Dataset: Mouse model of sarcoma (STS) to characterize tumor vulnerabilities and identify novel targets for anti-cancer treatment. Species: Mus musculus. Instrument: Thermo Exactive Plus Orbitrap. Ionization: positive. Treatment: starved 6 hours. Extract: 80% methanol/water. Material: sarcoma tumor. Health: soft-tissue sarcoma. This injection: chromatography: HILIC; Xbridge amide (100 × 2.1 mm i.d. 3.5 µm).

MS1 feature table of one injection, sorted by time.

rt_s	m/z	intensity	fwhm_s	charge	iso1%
122	581.562	4.2e4	9	-	-
122	135.102	2.9e4	12	-	-
124	270.279	2.4e5	15	1	20
124	247.242	9.6e4	13	-	-
124	314.306	8.8e4	15	-	-
124	178.112	4.2e4	13	-	-
124	211.997	3.3e4	10	-	-
124	498.804	3.2e4	7	-	-
124	130.086	3.1e4	22	-	-
124	226.217	2.9e4	9	-	-
124	83.049	2.5e4	6	-	-
124	111.081	2.2e4	10	-	-
125	181.026	1.3e5	21	-	-
126	282.293	5.6e4	17	-	-
126	146.118	5.4e4	20	-	-
126	239.237	4.4e4	12	-	-
126	529.341	3.4e4	12	-	-
126	213.171	3.3e4	7	-	-
126	145.134	2.4e4	10	-	-
126	111.117	2.3e4	10	-	-
126	218.139	2.1e4	10	-	-
126	115.095	2.1e4	22	-	-
127	331.285	4.7e5	13	1	21
127	165.051	4.3e5	10	-	-
127	357.300	2.7e5	15	1	24
127	313.274	2.3e5	13	1	19
127	187.144	1.4e5	24	-	-
127	348.311	1.3e5	13	1	19
127	296.295	1.2e5	13	1	20
127	159.113	1.2e5	22	-	-
127	344.228	1.1e5	23	-	-
127	374.327	9.8e4	13	-	-
127	243.685	7.9e4	26	-	-
127	116.071	6.4e4	35	-	-
127	191.082	5.7e4	17	-	-
127	388.255	5.6e4	21	-	-
127	89.079	4.7e4	106	-	-
127	253.165	4.1e4	17	-	-
127	279.170	3.4e4	23	-	-
127	172.097	3.2e4	20	-	-
